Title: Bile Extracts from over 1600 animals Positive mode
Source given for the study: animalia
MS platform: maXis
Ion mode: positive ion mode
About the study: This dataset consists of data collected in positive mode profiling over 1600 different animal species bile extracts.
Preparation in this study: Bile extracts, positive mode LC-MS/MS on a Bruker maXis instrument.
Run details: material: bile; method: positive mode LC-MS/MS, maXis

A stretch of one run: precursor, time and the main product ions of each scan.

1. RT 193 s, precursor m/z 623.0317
> mz=540.0066 int=100
> mz=623.0287 int=98
> mz=477.9870 int=41
> mz=558.0151 int=30
> mz=393.9683 int=24
> mz=455.9823 int=21
> mz=475.9954 int=18
> mz=541.0126 int=18
> mz=415.9693 int=16
> mz=331.9509 int=14
> mz=413.9746 int=12
> mz=351.9596 int=9
> mz=289.9384 int=7
> mz=373.9677 int=7
> mz=457.9796 int=6
> mz=291.9403 int=6
> mz=395.9623 int=6
> mz=287.9435 int=6
> mz=353.9545 int=6
> mz=290.9279 int=5
> mz=478.9848 int=5
> mz=311.9478 int=5

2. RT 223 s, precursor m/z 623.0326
> mz=540.0066 int=100
> mz=623.0328 int=98
> mz=477.9902 int=40
> mz=558.0179 int=38
> mz=455.9860 int=22
> mz=475.9922 int=22
> mz=393.9716 int=22
> mz=541.0106 int=15
> mz=415.9703 int=14
> mz=413.9742 int=14
> mz=331.9493 int=10
> mz=351.9590 int=9
> mz=289.9431 int=9
> mz=353.9550 int=6
> mz=395.9688 int=6
> mz=478.9866 int=6
> mz=287.9463 int=5
> mz=291.9386 int=5
> mz=352.9478 int=5
> mz=290.9208 int=4
> mz=457.9821 int=4
> mz=333.9417 int=4

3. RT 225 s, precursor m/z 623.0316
> mz=540.0082 int=100
> mz=623.0335 int=88
> mz=477.9881 int=40
> mz=558.0163 int=31
> mz=393.9716 int=26
> mz=475.9908 int=24
> mz=455.9877 int=20
> mz=415.9711 int=16
> mz=331.9543 int=15
> mz=541.0117 int=14
> mz=413.9767 int=14
> mz=351.9630 int=9
> mz=289.9456 int=8
> mz=457.9781 int=7
> mz=478.9872 int=6
> mz=559.0110 int=5
> mz=373.9577 int=5
> mz=204.9762 int=5
> mz=353.9518 int=5
> mz=269.9330 int=5
> mz=329.9624 int=4
> mz=311.9539 int=4

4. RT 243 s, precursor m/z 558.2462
> mz=558.2419 int=100
> mz=211.1451 int=4
> mz=249.0948 int=4
> mz=107.0871 int=4
> mz=540.2380 int=4
> mz=522.2533 int=4
> mz=206.0547 int=4
> mz=417.0276 int=4
> mz=203.1470 int=3
> mz=229.0209 int=3

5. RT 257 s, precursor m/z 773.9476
> mz=480.2763 int=100
> mz=462.2659 int=95
> mz=481.2809 int=30
> mz=498.2870 int=28
> mz=463.2685 int=27
> mz=337.2511 int=25
> mz=516.2980 int=10
> mz=464.2664 int=9
> mz=482.2765 int=8
> mz=499.2898 int=8
> mz=338.2536 int=6
> mz=319.2406 int=5

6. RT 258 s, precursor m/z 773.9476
> mz=462.2654 int=100
> mz=480.2763 int=92
> mz=463.2690 int=32
> mz=498.2868 int=31
> mz=481.2797 int=27
> mz=337.2506 int=24
> mz=516.2967 int=13
> mz=464.2681 int=11
> mz=499.2900 int=10
> mz=482.2777 int=10
> mz=338.2559 int=9
> mz=517.3021 int=6
> mz=208.0636 int=5
> mz=319.2365 int=5

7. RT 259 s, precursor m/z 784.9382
> mz=538.2819 int=100
> mz=462.2658 int=94
> mz=480.2763 int=53
> mz=463.2685 int=33
> mz=539.2897 int=31
> mz=498.2911 int=26
> mz=520.2645 int=22
> mz=516.2969 int=22
> mz=337.2537 int=21
> mz=540.2838 int=15
> mz=481.2824 int=14
> mz=208.0674 int=13
> mz=462.1954 int=13
> mz=464.2577 int=12
> mz=499.2808 int=11
> mz=413.2632 int=10
> mz=502.2677 int=8
> mz=521.2585 int=7
> mz=517.3079 int=6
> mz=538.1675 int=6
> mz=465.2685 int=6
> mz=338.2591 int=5

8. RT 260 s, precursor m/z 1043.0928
> mz=538.2799 int=100
> mz=516.2957 int=76
> mz=480.2726 int=67
> mz=498.2814 int=50
> mz=462.2624 int=46
> mz=539.2912 int=32
> mz=517.2976 int=31
> mz=481.2812 int=28
> mz=1031.5948 int=25
> mz=499.2994 int=24
> mz=1032.6086 int=18
> mz=463.2693 int=15
> mz=337.2469 int=15
> mz=540.2847 int=14
> mz=482.2728 int=9
> mz=464.2676 int=9
> mz=498.2179 int=7
> mz=500.2881 int=7
> mz=518.2938 int=6
> mz=1031.4915 int=6
> mz=538.1495 int=5
> mz=1033.4991 int=5

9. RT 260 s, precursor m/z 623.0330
> mz=540.0061 int=100
> mz=623.0311 int=97
> mz=477.9902 int=40
> mz=558.0140 int=32
> mz=393.9717 int=25
> mz=475.9924 int=20
> mz=455.9856 int=19
> mz=413.9788 int=15
> mz=415.9712 int=15
> mz=331.9522 int=14
> mz=541.0098 int=12
> mz=351.9631 int=8
> mz=289.9375 int=7
> mz=457.9784 int=7
> mz=269.9373 int=6
> mz=353.9571 int=6
> mz=373.9649 int=6
> mz=478.9897 int=5
> mz=291.9352 int=5
> mz=333.9501 int=5
> mz=329.9536 int=5
> mz=287.9510 int=5

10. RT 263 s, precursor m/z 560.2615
> mz=560.2626 int=100
> mz=537.2422 int=2
> mz=558.2299 int=1
> mz=506.3192 int=1
> mz=504.3137 int=1
> mz=554.2739 int=1
> mz=507.2250 int=1
> mz=177.0930 int=1

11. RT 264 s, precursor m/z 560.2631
> mz=560.2631 int=100
> mz=504.3055 int=11
> mz=161.1367 int=6
> mz=159.1201 int=5
> mz=145.1000 int=5
> mz=505.3116 int=5
> mz=379.2909 int=4
> mz=199.1508 int=4
> mz=185.1374 int=4
> mz=126.0185 int=3
> mz=213.1677 int=3
> mz=255.2052 int=3
> mz=187.1407 int=3
> mz=380.2787 int=3
> mz=250.1135 int=3
> mz=205.1584 int=3
> mz=397.3192 int=3
> mz=253.2004 int=3
> mz=251.1826 int=2
> mz=397.2270 int=2
> mz=236.0931 int=2
> mz=504.2590 int=2

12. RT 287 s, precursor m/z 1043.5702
> mz=544.2707 int=100
> mz=522.2889 int=43
> mz=545.2720 int=33
> mz=464.2866 int=17
> mz=523.2825 int=13
> mz=500.3062 int=11
> mz=546.2668 int=10
> mz=1043.5842 int=9
> mz=504.2458 int=6
> mz=504.2747 int=6
> mz=1022.6246 int=5
> mz=482.2984 int=5
> mz=465.2775 int=5
> mz=1021.5448 int=5
> mz=544.1104 int=5
> mz=524.2965 int=5
> mz=1022.5672 int=4

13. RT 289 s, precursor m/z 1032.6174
> mz=464.2794 int=100
> mz=465.2864 int=43
> mz=482.2963 int=18
> mz=500.2781 int=16
> mz=522.2908 int=13
> mz=501.3075 int=10
> mz=544.2638 int=7
> mz=483.2971 int=7
> mz=464.1952 int=7
> mz=466.2832 int=6
> mz=484.2938 int=5
> mz=501.2430 int=5
> mz=413.2615 int=5
> mz=339.2632 int=5

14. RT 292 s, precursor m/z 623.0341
> mz=540.0042 int=100
> mz=623.0325 int=88
> mz=477.9853 int=40
> mz=558.0115 int=30
> mz=393.9690 int=26
> mz=475.9906 int=23
> mz=455.9866 int=19
> mz=413.9775 int=13
> mz=351.9618 int=11
> mz=415.9694 int=10
> mz=331.9521 int=10
> mz=541.0118 int=10
> mz=289.9437 int=7
> mz=457.9821 int=5
> mz=290.9225 int=5
> mz=353.9565 int=5
> mz=333.9485 int=5
> mz=349.9646 int=5
> mz=559.0211 int=5
> mz=478.9846 int=4
> mz=269.9347 int=4
> mz=287.9467 int=4

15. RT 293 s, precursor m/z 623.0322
> mz=623.0302 int=100
> mz=540.0071 int=97
> mz=477.9892 int=43
> mz=558.0165 int=36
> mz=475.9927 int=26
> mz=455.9851 int=23
> mz=393.9675 int=22
> mz=413.9747 int=21
> mz=415.9729 int=19
> mz=331.9568 int=12
> mz=541.0082 int=11
> mz=289.9464 int=10
> mz=457.9819 int=8
> mz=351.9643 int=8
> mz=353.9547 int=8
> mz=269.9391 int=6
> mz=311.9474 int=6
> mz=478.9922 int=6
> mz=333.9458 int=5
> mz=291.9376 int=5
> mz=309.9471 int=5
> mz=559.0250 int=5

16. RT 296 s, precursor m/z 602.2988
> mz=600.2845 int=100
> mz=600.2437 int=26
> mz=453.2646 int=20
> mz=355.2556 int=20
> mz=599.2778 int=19
> mz=544.2611 int=17

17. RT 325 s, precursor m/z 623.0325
> mz=623.0316 int=100
> mz=540.0052 int=97
> mz=477.9894 int=44
> mz=558.0189 int=37
> mz=393.9680 int=25
> mz=475.9931 int=23
> mz=455.9865 int=18
> mz=413.9728 int=15
> mz=415.9673 int=14
> mz=331.9502 int=14
> mz=541.0078 int=12
> mz=353.9553 int=8
> mz=289.9397 int=7
> mz=351.9589 int=7
> mz=333.9495 int=6
> mz=457.9841 int=6
> mz=291.9344 int=5
> mz=311.9501 int=5
> mz=287.9470 int=5
> mz=292.9268 int=5
> mz=125.9925 int=5
> mz=478.9915 int=5

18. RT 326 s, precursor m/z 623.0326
> mz=540.0065 int=100
> mz=623.0325 int=92
> mz=477.9882 int=45
> mz=558.0164 int=29
> mz=393.9704 int=29
> mz=475.9966 int=28
> mz=413.9746 int=20
> mz=455.9850 int=20
> mz=331.9525 int=14
> mz=541.0067 int=13
> mz=415.9727 int=12
> mz=351.9553 int=11
> mz=457.9838 int=9
> mz=289.9425 int=7
> mz=311.9474 int=7
> mz=287.9481 int=6
> mz=478.9922 int=6
> mz=373.9672 int=6
> mz=352.9426 int=6
> mz=353.9448 int=6
> mz=269.9384 int=5
> mz=333.9515 int=5

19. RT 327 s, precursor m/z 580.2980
> mz=580.2938 int=100
> mz=562.2867 int=24
> mz=544.2663 int=9
> mz=563.2803 int=7
> mz=578.2870 int=6
> mz=545.2865 int=4
> mz=562.1904 int=4
> mz=546.2792 int=3
> mz=564.2952 int=3
> mz=544.1683 int=2
> mz=565.2881 int=2
> mz=95.0849 int=2
> mz=498.3288 int=2
> mz=100.0730 int=2
> mz=529.2159 int=2

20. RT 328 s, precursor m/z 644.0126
> mz=586.3182 int=100
> mz=587.3195 int=21
> mz=588.3257 int=13
> mz=184.0660 int=9
> mz=644.0068 int=8
> mz=580.2867 int=7
> mz=602.0397 int=6
> mz=581.2642 int=5
> mz=582.3079 int=5
> mz=302.0994 int=4
> mz=586.1779 int=4

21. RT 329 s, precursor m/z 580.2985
> mz=580.2980 int=100
> mz=562.2651 int=18
> mz=544.2772 int=12
> mz=563.2876 int=6
> mz=109.1068 int=2
> mz=545.2755 int=2
> mz=161.1422 int=2
> mz=544.1568 int=2

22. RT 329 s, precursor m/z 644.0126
> mz=586.3110 int=100
> mz=587.3179 int=30
> mz=586.2416 int=24
> mz=586.2064 int=9
> mz=644.0154 int=8
> mz=588.2808 int=6
> mz=581.3066 int=6
> mz=239.1074 int=6
> mz=587.2069 int=6
> mz=131.9762 int=5
> mz=319.1902 int=5
> mz=479.2803 int=4

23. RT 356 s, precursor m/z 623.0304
> mz=540.0044 int=100
> mz=623.0298 int=81
> mz=477.9874 int=37
> mz=558.0164 int=25
> mz=393.9692 int=22
> mz=475.9933 int=19
> mz=455.9879 int=17
> mz=415.9717 int=17
> mz=413.9787 int=15
> mz=331.9516 int=11
> mz=541.0182 int=10
> mz=289.9390 int=8
> mz=478.9908 int=7
> mz=351.9684 int=6
> mz=290.9204 int=6
> mz=269.9392 int=6
> mz=435.9774 int=6
> mz=291.9329 int=6
> mz=287.9432 int=5
> mz=333.9489 int=5
> mz=411.9782 int=5
> mz=349.9538 int=5

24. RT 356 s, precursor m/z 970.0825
> mz=349.0588 int=100
> mz=644.0128 int=38
> mz=350.0618 int=17
> mz=643.8942 int=5
> mz=645.0089 int=4
> mz=104.1143 int=4
> mz=346.9480 int=4

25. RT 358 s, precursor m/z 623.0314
> mz=540.0036 int=100
> mz=623.0323 int=85
> mz=477.9885 int=36
> mz=558.0175 int=33
> mz=393.9686 int=25
> mz=455.9832 int=23
> mz=475.9918 int=20
> mz=413.9760 int=20
> mz=415.9729 int=14
> mz=331.9540 int=12
> mz=541.0101 int=10
> mz=457.9796 int=9
> mz=351.9562 int=8
> mz=289.9438 int=7
> mz=329.9611 int=7
> mz=353.9450 int=6
> mz=287.9438 int=6
> mz=478.9837 int=6
> mz=291.9415 int=5
> mz=373.9612 int=5
> mz=539.8783 int=5
> mz=292.9244 int=5

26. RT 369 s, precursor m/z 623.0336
> mz=623.0328 int=100
> mz=540.0054 int=96
> mz=477.9882 int=44
> mz=558.0175 int=35
> mz=393.9656 int=28
> mz=455.9873 int=23
> mz=415.9676 int=18
> mz=475.9904 int=18
> mz=413.9771 int=13
> mz=331.9503 int=12
> mz=541.0103 int=10
> mz=329.9545 int=9
> mz=289.9391 int=9
> mz=478.9908 int=8
> mz=351.9449 int=7
> mz=269.9392 int=7
> mz=290.9247 int=7
> mz=395.9598 int=7
> mz=245.9252 int=7
> mz=353.9557 int=6
> mz=373.9599 int=6
> mz=416.9649 int=5

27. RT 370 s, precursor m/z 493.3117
> mz=493.3113 int=100
> mz=184.0775 int=5
> mz=371.1750 int=5
> mz=152.0947 int=4
> mz=243.1299 int=4
> mz=455.2218 int=4

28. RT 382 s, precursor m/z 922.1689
> mz=301.1407 int=100
> mz=302.1378 int=16
> mz=342.1656 int=5
> mz=221.0460 int=4

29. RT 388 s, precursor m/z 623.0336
> mz=540.0052 int=100
> mz=623.0295 int=84
> mz=477.9890 int=42
> mz=393.9689 int=26
> mz=475.9899 int=25
> mz=558.0116 int=23
> mz=455.9846 int=20
> mz=413.9775 int=19
> mz=415.9724 int=15
> mz=331.9556 int=10
> mz=541.0079 int=10
> mz=289.9443 int=10
> mz=351.9598 int=10
> mz=373.9608 int=7
> mz=287.9489 int=6
> mz=395.9714 int=6
> mz=269.9323 int=5
> mz=290.9175 int=5
> mz=457.9838 int=5
> mz=559.0114 int=5
> mz=415.9164 int=5
> mz=353.9491 int=5

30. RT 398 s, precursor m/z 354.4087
> mz=354.4078 int=100
> mz=214.2547 int=18
> mz=184.0732 int=12
> mz=186.2179 int=11
> mz=264.2623 int=7
> mz=186.1806 int=4
> mz=184.2045 int=4
> mz=96.9872 int=3
> mz=156.1821 int=3
> mz=111.0662 int=3
> mz=195.0245 int=3
> mz=96.0757 int=3
> mz=125.0051 int=3
> mz=148.0191 int=3
